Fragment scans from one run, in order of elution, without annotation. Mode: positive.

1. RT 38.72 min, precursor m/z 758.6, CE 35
mz & rel_int \\
263.3 & 335 \\
307.4 & 204 \\
325.3 & 175 \\
385.6 & 219 \\
391.2 & 183 \\
427.4 & 433 \\
432.8 & 175 \\
478.6 & 812 \\
479.5 & 268 \\
489.1 & 217 \\
496.4 & 895 \\
497.5 & 583 \\
502.9 & 541 \\
561.5 & 321 \\
567.2 & 324 \\
577.9 & 177 \\
586.0 & 225 \\
595.5 & 264 \\
599.2 & 317 \\
604.6 & 269 \\
614.6 & 455 \\
615.5 & 999 \\
616.5 & 212 \\
617.5 & 487 \\
660.0 & 319 \\
697.5 & 297 \\
699.0 & 225 \\
710.7 & 274 \\
716.0 & 310 \\
716.8 & 221 \\
735.7 & 260 \\
736.6 & 235 \\
738.2 & 277 \\
739.6 & 359 \\
740.4 & 488 \\
741.2 & 490 \\

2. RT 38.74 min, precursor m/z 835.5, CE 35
mz & rel_int \\
261.2 & 133 \\
313.5 & 999 \\
314.6 & 236 \\
335.3 & 210 \\
336.4 & 169 \\
369.0 & 158 \\
370.5 & 138 \\
391.9 & 114 \\
467.5 & 108 \\
491.4 & 176 \\
505.5 & 106 \\
539.4 & 281 \\
540.3 & 237 \\
561.4 & 268 \\
562.4 & 313 \\
569.5 & 295 \\
573.6 & 293 \\
574.6 & 563 \\
575.6 & 409 \\
592.3 & 277 \\
609.4 & 255 \\
621.2 & 129 \\
691.8 & 106 \\
693.0 & 311 \\
693.6 & 284 \\
750.9 & 172 \\
772.4 & 135 \\
777.7 & 107 \\
782.5 & 292 \\
789.8 & 213 \\
791.5 & 314 \\
800.2 & 249 \\
802.7 & 112 \\
816.6 & 277 \\
817.5 & 357 \\
818.5 & 838 \\

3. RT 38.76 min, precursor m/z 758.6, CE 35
mz & rel_int \\
281.3 & 160 \\
325.2 & 184 \\
351.4 & 219 \\
407.6 & 138 \\
462.6 & 161 \\
474.4 & 148 \\
477.3 & 190 \\
493.0 & 173 \\
502.5 & 999 \\
503.6 & 198 \\
510.9 & 154 \\
517.3 & 147 \\
540.3 & 206 \\
543.4 & 146 \\
561.5 & 420 \\
594.2 & 421 \\
595.6 & 229 \\
613.6 & 359 \\
615.1 & 327 \\
616.4 & 322 \\
619.4 & 167 \\
627.6 & 187 \\
628.9 & 201 \\
635.0 & 337 \\
647.2 & 440 \\
660.0 & 397 \\
684.2 & 192 \\
697.4 & 384 \\
698.4 & 236 \\
699.2 & 238 \\
712.0 & 180 \\
721.3 & 146 \\
738.7 & 396 \\
739.4 & 360 \\
740.6 & 192 \\
741.6 & 340 \\

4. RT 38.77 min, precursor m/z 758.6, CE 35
mz & rel_int \\
241.1 & 191 \\
268.3 & 240 \\
365.3 & 191 \\
412.4 & 141 \\
417.3 & 203 \\
426.1 & 175 \\
444.6 & 158 \\
477.8 & 227 \\
478.5 & 247 \\
479.5 & 729 \\
496.5 & 999 \\
497.4 & 909 \\
503.3 & 934 \\
504.4 & 236 \\
510.8 & 179 \\
516.6 & 156 \\
521.0 & 197 \\
564.4 & 176 \\
575.4 & 507 \\
576.6 & 246 \\
588.0 & 316 \\
598.0 & 143 \\
603.2 & 168 \\
625.9 & 143 \\
626.7 & 160 \\
662.1 & 350 \\
695.9 & 190 \\
700.6 & 378 \\
701.5 & 150 \\
702.8 & 155 \\
714.4 & 146 \\
723.5 & 417 \\
724.5 & 262 \\
741.4 & 820 \\
742.3 & 491 \\
743.0 & 151 \\

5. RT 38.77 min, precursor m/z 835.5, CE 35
mz & rel_int \\
283.2 & 97 \\
313.4 & 220 \\
335.4 & 214 \\
351.1 & 107 \\
356.8 & 84 \\
517.5 & 86 \\
539.2 & 182 \\
540.3 & 102 \\
561.1 & 282 \\
562.2 & 364 \\
567.3 & 84 \\
573.5 & 404 \\
574.6 & 573 \\
575.6 & 200 \\
579.3 & 280 \\
591.2 & 283 \\
592.4 & 538 \\
609.1 & 88 \\
615.5 & 98 \\
666.3 & 92 \\
673.5 & 276 \\
691.8 & 290 \\
692.7 & 535 \\
693.7 & 260 \\
749.7 & 89 \\
763.5 & 138 \\
775.3 & 210 \\
781.4 & 104 \\
782.6 & 212 \\
789.7 & 87 \\
790.5 & 263 \\
799.9 & 136 \\
803.7 & 85 \\
817.2 & 920 \\
818.2 & 999 \\
818.8 & 203 \\

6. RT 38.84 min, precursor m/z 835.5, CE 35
mz & rel_int \\
307.1 & 77 \\
313.0 & 111 \\
313.8 & 147 \\
314.6 & 116 \\
336.4 & 106 \\
469.1 & 90 \\
478.8 & 129 \\
539.4 & 200 \\
540.4 & 129 \\
561.3 & 301 \\
573.5 & 173 \\
574.6 & 371 \\
575.6 & 346 \\
591.6 & 185 \\
592.4 & 169 \\
609.5 & 164 \\
619.6 & 85 \\
651.9 & 100 \\
663.6 & 89 \\
674.7 & 101 \\
692.9 & 312 \\
693.7 & 130 \\
694.6 & 108 \\
721.6 & 110 \\
726.9 & 79 \\
733.4 & 107 \\
746.1 & 80 \\
754.0 & 83 \\
772.4 & 176 \\
774.0 & 107 \\
782.4 & 209 \\
789.5 & 157 \\
800.4 & 297 \\
803.5 & 92 \\
817.6 & 999 \\
818.4 & 563 \\

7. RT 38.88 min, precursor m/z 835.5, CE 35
mz & rel_int \\
261.2 & 110 \\
299.1 & 106 \\
313.4 & 649 \\
314.4 & 238 \\
318.3 & 128 \\
335.4 & 451 \\
336.4 & 395 \\
352.6 & 130 \\
540.5 & 102 \\
559.7 & 116 \\
561.5 & 413 \\
562.4 & 285 \\
567.5 & 128 \\
573.7 & 205 \\
574.7 & 384 \\
575.7 & 224 \\
587.4 & 127 \\
591.0 & 169 \\
591.6 & 132 \\
592.4 & 596 \\
609.2 & 227 \\
609.8 & 121 \\
675.6 & 136 \\
686.7 & 108 \\
692.0 & 148 \\
692.9 & 439 \\
693.9 & 210 \\
710.7 & 155 \\
775.6 & 214 \\
781.8 & 100 \\
789.3 & 195 \\
791.1 & 154 \\
799.2 & 153 \\
800.7 & 141 \\
817.2 & 522 \\
818.3 & 999 \\

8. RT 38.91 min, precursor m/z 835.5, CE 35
mz & rel_int \\
261.4 & 73 \\
313.3 & 195 \\
314.2 & 110 \\
335.4 & 189 \\
336.6 & 133 \\
382.4 & 103 \\
454.2 & 76 \\
539.4 & 154 \\
540.3 & 159 \\
544.5 & 88 \\
551.5 & 87 \\
555.1 & 123 \\
560.0 & 101 \\
561.2 & 102 \\
562.5 & 77 \\
573.4 & 393 \\
574.6 & 425 \\
575.7 & 84 \\
578.6 & 114 \\
590.9 & 208 \\
591.6 & 526 \\
592.4 & 294 \\
656.5 & 102 \\
692.9 & 89 \\
693.6 & 164 \\
745.4 & 70 \\
777.0 & 69 \\
781.8 & 70 \\
789.5 & 129 \\
790.6 & 93 \\
791.7 & 90 \\
799.0 & 160 \\
800.4 & 228 \\
802.5 & 87 \\
817.2 & 574 \\
818.2 & 999 \\

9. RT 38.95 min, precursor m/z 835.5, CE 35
mz & rel_int \\
313.3 & 500 \\
314.4 & 446 \\
331.2 & 141 \\
335.4 & 144 \\
336.2 & 224 \\
367.3 & 110 \\
469.3 & 111 \\
482.4 & 130 \\
497.3 & 111 \\
525.7 & 139 \\
539.3 & 122 \\
540.4 & 170 \\
561.1 & 157 \\
562.4 & 212 \\
573.5 & 275 \\
574.5 & 401 \\
575.5 & 525 \\
579.3 & 214 \\
591.3 & 376 \\
592.4 & 667 \\
603.5 & 133 \\
640.4 & 146 \\
692.3 & 237 \\
693.1 & 201 \\
697.6 & 142 \\
707.3 & 155 \\
721.5 & 314 \\
745.3 & 133 \\
750.6 & 142 \\
761.1 & 132 \\
774.3 & 109 \\
775.3 & 133 \\
782.3 & 242 \\
800.2 & 266 \\
817.7 & 725 \\
818.4 & 999 \\

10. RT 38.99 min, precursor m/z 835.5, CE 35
mz & rel_int \\
313.5 & 464 \\
314.4 & 142 \\
333.2 & 129 \\
335.4 & 366 \\
336.3 & 293 \\
444.3 & 115 \\
479.7 & 117 \\
539.4 & 163 \\
561.0 & 305 \\
561.8 & 126 \\
562.4 & 178 \\
574.6 & 812 \\
575.6 & 321 \\
578.6 & 138 \\
579.4 & 110 \\
591.4 & 796 \\
592.4 & 969 \\
609.6 & 235 \\
691.9 & 134 \\
693.7 & 288 \\
721.2 & 295 \\
737.8 & 118 \\
750.9 & 160 \\
772.5 & 213 \\
775.6 & 334 \\
776.4 & 145 \\
782.6 & 227 \\
790.5 & 113 \\
792.8 & 118 \\
799.6 & 136 \\
800.3 & 217 \\
803.5 & 202 \\
813.1 & 129 \\
817.4 & 999 \\
818.2 & 709 \\
818.9 & 266 \\

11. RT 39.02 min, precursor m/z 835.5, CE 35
mz & rel_int \\
313.4 & 639 \\
314.2 & 113 \\
335.4 & 236 \\
336.4 & 134 \\
371.3 & 117 \\
479.5 & 166 \\
539.3 & 155 \\
549.4 & 114 \\
561.5 & 109 \\
562.4 & 333 \\
573.5 & 283 \\
574.6 & 557 \\
575.6 & 212 \\
579.5 & 238 \\
591.4 & 334 \\
592.4 & 334 \\
608.6 & 101 \\
609.5 & 373 \\
664.0 & 100 \\
673.6 & 138 \\
692.1 & 242 \\
692.9 & 210 \\
693.7 & 135 \\
710.0 & 126 \\
721.4 & 116 \\
745.3 & 104 \\
746.5 & 238 \\
789.5 & 315 \\
790.8 & 210 \\
792.0 & 132 \\
799.6 & 185 \\
800.4 & 220 \\
803.8 & 169 \\
815.7 & 104 \\
817.5 & 550 \\
818.4 & 999 \\

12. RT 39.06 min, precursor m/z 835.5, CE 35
mz & rel_int \\
251.2 & 146 \\
261.4 & 194 \\
307.2 & 161 \\
313.4 & 367 \\
314.4 & 290 \\
335.2 & 458 \\
336.3 & 177 \\
381.2 & 139 \\
425.5 & 136 \\
478.7 & 203 \\
486.6 & 178 \\
534.4 & 131 \\
535.1 & 124 \\
539.5 & 639 \\
561.3 & 628 \\
562.3 & 284 \\
572.9 & 173 \\
573.8 & 434 \\
574.7 & 533 \\
575.6 & 762 \\
579.1 & 226 \\
591.3 & 717 \\
592.4 & 999 \\
613.3 & 148 \\
660.3 & 129 \\
691.9 & 178 \\
692.6 & 640 \\
693.6 & 391 \\
721.4 & 125 \\
775.3 & 202 \\
790.8 & 180 \\
791.7 & 214 \\
799.4 & 268 \\
800.3 & 261 \\
817.6 & 600 \\
818.3 & 770 \\

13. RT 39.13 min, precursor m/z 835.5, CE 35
mz & rel_int \\
313.3 & 261 \\
335.6 & 196 \\
336.5 & 161 \\
424.5 & 102 \\
465.5 & 95 \\
520.5 & 102 \\
555.3 & 104 \\
561.4 & 232 \\
562.3 & 399 \\
573.4 & 131 \\
574.6 & 272 \\
575.5 & 317 \\
579.2 & 142 \\
591.3 & 168 \\
592.0 & 362 \\
592.7 & 293 \\
609.6 & 144 \\
673.4 & 107 \\
693.0 & 271 \\
693.8 & 209 \\
694.7 & 101 \\
696.2 & 112 \\
721.4 & 118 \\
750.4 & 128 \\
764.3 & 141 \\
775.6 & 194 \\
776.9 & 128 \\
777.6 & 122 \\
782.4 & 236 \\
790.0 & 253 \\
790.8 & 160 \\
795.5 & 110 \\
800.4 & 272 \\
816.8 & 167 \\
817.6 & 277 \\
818.3 & 999 \\

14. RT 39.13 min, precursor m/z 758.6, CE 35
mz & rel_int \\
239.3 & 152 \\
265.2 & 148 \\
277.6 & 154 \\
349.4 & 160 \\
363.5 & 140 \\
367.3 & 156 \\
478.4 & 296 \\
479.5 & 325 \\
488.4 & 157 \\
495.4 & 206 \\
496.3 & 660 \\
497.4 & 331 \\
502.9 & 601 \\
503.5 & 999 \\
504.7 & 143 \\
520.2 & 155 \\
539.6 & 150 \\
570.3 & 137 \\
575.6 & 216 \\
597.1 & 204 \\
598.5 & 248 \\
599.4 & 146 \\
617.5 & 289 \\
618.4 & 290 \\
619.5 & 203 \\
642.3 & 236 \\
661.4 & 305 \\
662.7 & 292 \\
691.2 & 205 \\
713.1 & 142 \\
714.6 & 187 \\
724.3 & 377 \\
737.2 & 141 \\
741.4 & 747 \\
742.1 & 628 \\
751.1 & 212 \\

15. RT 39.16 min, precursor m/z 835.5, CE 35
mz & rel_int \\
261.2 & 85 \\
313.4 & 288 \\
314.4 & 144 \\
334.6 & 78 \\
335.5 & 145 \\
467.6 & 101 \\
468.6 & 100 \\
487.1 & 93 \\
488.3 & 84 \\
525.2 & 83 \\
539.4 & 102 \\
540.4 & 90 \\
561.7 & 185 \\
562.5 & 129 \\
569.6 & 101 \\
573.3 & 186 \\
574.3 & 196 \\
575.5 & 141 \\
578.3 & 91 \\
579.4 & 136 \\
591.4 & 88 \\
592.4 & 170 \\
609.7 & 89 \\
645.6 & 104 \\
692.6 & 299 \\
693.6 & 192 \\
705.4 & 134 \\
710.7 & 138 \\
721.4 & 101 \\
726.1 & 102 \\
782.6 & 148 \\
789.9 & 158 \\
791.6 & 239 \\
800.5 & 307 \\
817.5 & 520 \\
818.4 & 999 \\

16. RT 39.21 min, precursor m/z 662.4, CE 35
mz & rel_int \\
241.2 & 86 \\
521.4 & 999 \\

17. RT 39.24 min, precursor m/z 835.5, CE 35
mz & rel_int \\
272.4 & 95 \\
313.3 & 342 \\
314.5 & 328 \\
317.2 & 150 \\
325.3 & 111 \\
335.3 & 265 \\
336.3 & 132 \\
453.4 & 199 \\
533.7 & 154 \\
539.4 & 114 \\
540.3 & 134 \\
561.5 & 112 \\
562.5 & 97 \\
571.4 & 94 \\
573.4 & 255 \\
574.6 & 438 \\
575.6 & 378 \\
579.5 & 121 \\
591.9 & 461 \\
592.6 & 436 \\
616.8 & 108 \\
618.9 & 107 \\
673.5 & 218 \\
691.6 & 156 \\
693.6 & 98 \\
721.1 & 152 \\
761.4 & 100 \\
772.4 & 96 \\
782.2 & 144 \\
790.9 & 94 \\
800.3 & 167 \\
803.0 & 97 \\
803.7 & 107 \\
816.5 & 207 \\
817.5 & 946 \\
818.5 & 999 \\

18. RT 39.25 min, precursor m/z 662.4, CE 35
mz & rel_int \\
241.2 & 89 \\
521.5 & 999 \\

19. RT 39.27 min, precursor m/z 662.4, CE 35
mz & rel_int \\
241.2 & 86 \\
521.5 & 999 \\

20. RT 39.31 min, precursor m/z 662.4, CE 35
mz & rel_int \\
241.2 & 84 \\
521.5 & 999 \\

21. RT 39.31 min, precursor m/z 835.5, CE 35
mz & rel_int \\
261.2 & 73 \\
293.4 & 85 \\
313.4 & 311 \\
314.4 & 149 \\
327.5 & 160 \\
335.3 & 233 \\
336.4 & 146 \\
352.4 & 96 \\
369.6 & 96 \\
454.4 & 98 \\
488.1 & 76 \\
539.3 & 233 \\
540.4 & 120 \\
561.1 & 248 \\
562.3 & 233 \\
573.6 & 157 \\
574.6 & 526 \\
575.5 & 254 \\
578.9 & 103 \\
590.9 & 75 \\
592.3 & 725 \\
609.6 & 279 \\
692.7 & 414 \\
693.5 & 262 \\
694.7 & 137 \\
707.3 & 99 \\
721.2 & 143 \\
733.9 & 153 \\
746.6 & 75 \\
776.4 & 126 \\
782.4 & 238 \\
789.7 & 233 \\
790.7 & 123 \\
800.3 & 222 \\
817.4 & 373 \\
818.3 & 999 \\

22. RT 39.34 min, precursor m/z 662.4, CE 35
mz & rel_int \\
241.2 & 81 \\
521.4 & 999 \\

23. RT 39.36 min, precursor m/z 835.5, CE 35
mz & rel_int \\
313.3 & 184 \\
314.4 & 161 \\
335.3 & 101 \\
336.4 & 104 \\
487.2 & 113 \\
518.9 & 134 \\
525.4 & 101 \\
539.3 & 145 \\
552.5 & 82 \\
555.1 & 98 \\
561.5 & 442 \\
562.5 & 107 \\
573.8 & 243 \\
574.7 & 407 \\
575.7 & 219 \\
579.4 & 217 \\
592.0 & 381 \\
592.8 & 182 \\
597.1 & 112 \\
691.4 & 82 \\
692.5 & 268 \\
693.7 & 373 \\
694.7 & 188 \\
710.8 & 94 \\
721.5 & 131 \\
746.4 & 171 \\
764.4 & 113 \\
775.9 & 237 \\
779.5 & 101 \\
790.8 & 179 \\
792.2 & 116 \\
800.4 & 261 \\
802.6 & 98 \\
803.6 & 95 \\
817.3 & 400 \\
818.2 & 999 \\

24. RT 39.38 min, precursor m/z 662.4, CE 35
mz & rel_int \\
241.3 & 84 \\
521.5 & 999 \\

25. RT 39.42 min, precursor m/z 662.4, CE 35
mz & rel_int \\
241.2 & 88 \\
521.5 & 999 \\

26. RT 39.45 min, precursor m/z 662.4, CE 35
mz & rel_int \\
241.2 & 91 \\
521.4 & 999 \\

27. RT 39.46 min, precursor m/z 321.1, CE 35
mz & rel_int \\
263.2 & 233 \\
293.1 & 999 \\

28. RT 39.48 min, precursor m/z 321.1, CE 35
mz & rel_int \\
263.2 & 229 \\
293.2 & 999 \\

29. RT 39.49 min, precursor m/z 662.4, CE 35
mz & rel_int \\
241.2 & 88 \\
521.5 & 999 \\

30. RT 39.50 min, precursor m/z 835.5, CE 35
mz & rel_int \\
259.1 & 131 \\
261.4 & 159 \\
313.4 & 480 \\
314.4 & 173 \\
335.4 & 284 \\
336.2 & 147 \\
509.4 & 83 \\
538.5 & 94 \\
539.4 & 96 \\
555.4 & 90 \\
561.4 & 85 \\
562.3 & 166 \\
565.3 & 119 \\
573.6 & 153 \\
574.6 & 478 \\
575.4 & 188 \\
577.6 & 126 \\
579.7 & 119 \\
591.2 & 228 \\
592.4 & 579 \\
609.8 & 97 \\
647.5 & 85 \\
676.8 & 90 \\
691.7 & 125 \\
693.2 & 464 \\
694.6 & 134 \\
721.4 & 386 \\
745.6 & 123 \\
761.4 & 264 \\
782.1 & 138 \\
790.4 & 134 \\
799.7 & 175 \\
800.6 & 181 \\
817.1 & 892 \\
818.0 & 999 \\
818.7 & 231 \\

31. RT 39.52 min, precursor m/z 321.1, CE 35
mz & rel_int \\
263.2 & 228 \\
293.2 & 999 \\

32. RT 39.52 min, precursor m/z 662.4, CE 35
mz & rel_int \\
241.2 & 82 \\
521.4 & 999 \\

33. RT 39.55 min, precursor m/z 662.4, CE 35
mz & rel_int \\
241.2 & 80 \\
521.4 & 999 \\

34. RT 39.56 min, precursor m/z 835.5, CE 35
mz & rel_int \\
313.4 & 372 \\
314.5 & 319 \\
335.4 & 524 \\
336.4 & 154 \\
390.9 & 134 \\
453.5 & 150 \\
480.0 & 141 \\
539.4 & 179 \\
540.3 & 186 \\
561.2 & 207 \\
562.4 & 204 \\
573.4 & 524 \\
574.6 & 999 \\
575.5 & 386 \\
578.2 & 250 \\
579.4 & 219 \\
591.4 & 224 \\
592.4 & 235 \\
609.6 & 309 \\
691.7 & 353 \\
693.5 & 216 \\
710.8 & 165 \\
721.3 & 179 \\
728.9 & 294 \\
775.5 & 239 \\
782.5 & 488 \\
790.8 & 155 \\
791.5 & 187 \\
797.8 & 162 \\
799.6 & 304 \\
800.5 & 318 \\
803.9 & 267 \\
814.4 & 145 \\
816.9 & 893 \\
817.6 & 820 \\
818.5 & 904 \\

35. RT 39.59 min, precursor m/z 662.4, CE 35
mz & rel_int \\
241.3 & 78 \\
521.5 & 999 \\

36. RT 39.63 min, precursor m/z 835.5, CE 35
mz & rel_int \\
261.4 & 257 \\
313.4 & 507 \\
314.3 & 212 \\
335.3 & 231 \\
336.4 & 318 \\
369.4 & 187 \\
539.6 & 327 \\
561.2 & 476 \\
562.5 & 263 \\
571.1 & 282 \\
573.3 & 436 \\
574.5 & 991 \\
575.6 & 494 \\
585.6 & 190 \\
591.4 & 597 \\
592.5 & 999 \\
609.2 & 326 \\
671.7 & 191 \\
673.2 & 211 \\
677.0 & 158 \\
692.1 & 332 \\
692.8 & 299 \\
693.7 & 536 \\
736.5 & 182 \\
750.0 & 185 \\
767.4 & 181 \\
775.5 & 405 \\
781.2 & 214 \\
782.2 & 175 \\
790.4 & 268 \\
800.5 & 491 \\
802.3 & 167 \\
803.4 & 160 \\
816.8 & 221 \\
817.8 & 764 \\
818.5 & 716 \\

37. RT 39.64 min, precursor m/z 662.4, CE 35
mz & rel_int \\
241.2 & 96 \\
521.5 & 999 \\

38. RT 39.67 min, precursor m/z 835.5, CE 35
mz & rel_int \\
261.3 & 204 \\
262.2 & 195 \\
313.5 & 328 \\
314.3 & 315 \\
335.6 & 341 \\
336.4 & 248 \\
478.5 & 149 \\
539.8 & 264 \\
555.4 & 164 \\
558.0 & 180 \\
561.4 & 747 \\
562.4 & 358 \\
573.5 & 719 \\
574.6 & 768 \\
575.6 & 374 \\
579.0 & 152 \\
585.8 & 159 \\
591.4 & 414 \\
592.4 & 999 \\
609.6 & 431 \\
653.7 & 149 \\
693.2 & 746 \\
693.9 & 199 \\
710.6 & 176 \\
721.3 & 239 \\
746.5 & 271 \\
775.4 & 297 \\
776.6 & 151 \\
782.3 & 183 \\
789.8 & 160 \\
790.5 & 175 \\
799.2 & 200 \\
800.4 & 290 \\
817.2 & 986 \\
818.3 & 873 \\
819.5 & 172 \\

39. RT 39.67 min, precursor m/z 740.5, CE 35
mz & rel_int \\
599.5 & 999 \\

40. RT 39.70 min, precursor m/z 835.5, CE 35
mz & rel_int \\
262.0 & 232 \\
313.5 & 207 \\
314.3 & 158 \\
335.3 & 146 \\
336.4 & 166 \\
454.4 & 83 \\
493.8 & 138 \\
521.4 & 91 \\
539.3 & 113 \\
540.4 & 240 \\
561.4 & 232 \\
562.2 & 324 \\
572.8 & 86 \\
574.3 & 710 \\
575.6 & 360 \\
579.3 & 260 \\
591.8 & 732 \\
592.4 & 400 \\
619.4 & 124 \\
667.6 & 119 \\
671.5 & 89 \\
692.9 & 98 \\
693.7 & 251 \\
703.5 & 95 \\
721.3 & 154 \\
749.8 & 118 \\
755.5 & 118 \\
763.5 & 131 \\
775.3 & 402 \\
790.7 & 119 \\
791.7 & 385 \\
799.9 & 187 \\
800.6 & 119 \\
802.7 & 107 \\
817.5 & 999 \\
818.3 & 911 \\

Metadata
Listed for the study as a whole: Medicago truncatula, blank sample
Mass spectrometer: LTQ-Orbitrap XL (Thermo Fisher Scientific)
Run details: treatment: 18O-labeled; cultivar: Jemalong A17; organism: Medicago truncatula; tissue: shoot
Dataset: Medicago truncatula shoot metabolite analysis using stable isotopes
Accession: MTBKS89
